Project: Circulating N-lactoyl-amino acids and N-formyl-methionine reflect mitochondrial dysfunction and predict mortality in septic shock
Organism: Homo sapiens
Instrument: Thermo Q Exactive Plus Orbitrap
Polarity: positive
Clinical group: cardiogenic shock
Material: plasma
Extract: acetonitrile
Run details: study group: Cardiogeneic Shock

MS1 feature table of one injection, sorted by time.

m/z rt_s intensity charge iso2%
439.925 371 3.5e5 - -
926.882 371 3.1e5 - -
885.881 371 2.6e5 - -
706.933 371 2.6e5 - -
186.911 371 2.6e5 - -
378.921 371 2.5e5 - -
128.905 371 2.0e5 - -
129.003 371 1.6e5 - -
128.970 371 1.6e5 - -
790.888 371 1.1e5 - -
128.949 372 1.1e6 - -
767.937 372 1.1e6 1 -
621.473 372 9.9e5 - -
919.963 372 8.5e5 2 -
418.988 372 7.5e5 - -
498.468 372 7.4e5 2 -
674.455 372 7.3e5 - -
520.919 372 7.1e5 - -
715.456 372 6.9e5 - -
681.018 372 6.7e5 - -
592.452 372 6.6e5 2 -
779.917 372 6.4e5 2 -
518.966 372 6.3e5 - -
691.495 372 6.3e5 - -
820.919 372 6.2e5 2 -
785.478 372 6.1e5 - -
786.954 372 6.0e5 - -
645.434 372 5.9e5 2 -
756.458 372 5.9e5 - -
943.924 372 5.8e5 - -
500.991 372 5.6e5 - -
187.007 372 5.4e5 - -
813.999 372 5.3e5 - -
510.449 372 5.2e5 - -
809.439 372 4.7e5 2 -
686.435 372 4.4e5 - -
826.480 372 4.1e5 - -
797.459 372 4.0e5 - -
638.011 372 3.9e5 - -
984.923 372 3.7e5 2 -
810.916 372 3.6e5 - -
739.416 372 3.6e5 - -
604.432 372 3.4e5 2 -
955.902 372 3.4e5 - -
850.440 372 3.3e5 - -
996.904 372 3.2e5 - -
212.972 372 3.0e5 - -
944.424 372 3.0e5 - -
616.413 372 2.8e5 - -
187.024 372 2.5e5 - -
961.465 372 2.5e5 - -
802.016 372 2.3e5 - -
87.218 372 2.3e5 - -
862.422 372 2.2e5 - -
169.980 372 2.2e5 - -
722.942 372 2.1e5 - -
476.962 372 1.9e5 - -
87.749 372 1.7e5 - -
751.398 372 1.7e5 - -
874.899 372 1.5e5 - -
71.657 372 1.5e5 - -
539.470 373 1.1e6 - -
580.472 373 1.1e6 - -
849.940 373 1.0e6 1 -
837.960 373 1.0e6 1 -
878.961 373 1.0e6 - -
660.964 373 1.0e6 - -
772.996 373 9.8e5 - -
485.986 373 9.3e5 2 -
697.914 373 8.9e5 - -
609.492 373 7.7e5 2 -
650.494 373 7.4e5 - -
704.953 373 7.3e5 1 -
907.981 373 7.2e5 - -
602.922 373 6.9e5 - -
551.451 373 6.6e5 - -
720.014 373 6.6e5 - -
228.022 373 6.5e5 - -
742.966 373 6.3e5 - -
662.474 373 6.1e5 2 -
861.920 373 6.0e5 - -
931.943 373 5.8e5 2 -
960.964 373 5.4e5 - -
727.436 373 5.4e5 2 -
728.914 373 5.2e5 - -
867.481 373 5.1e5 2 -
838.461 373 4.9e5 - -
732.497 373 4.5e5 - -
768.437 373 4.4e5 - -
78.107 373 4.1e5 - -
950.960 373 3.8e5 - -
684.924 373 3.2e5 - -
967.884 373 3.0e5 - -
657.414 373 2.8e5 - -
973.447 373 2.7e5 - -
555.000 373 2.6e5 - -
442.950 373 2.5e5 - -
903.422 373 2.4e5 - -
308.990 373 2.1e5 - -
845.380 373 1.6e5 - -
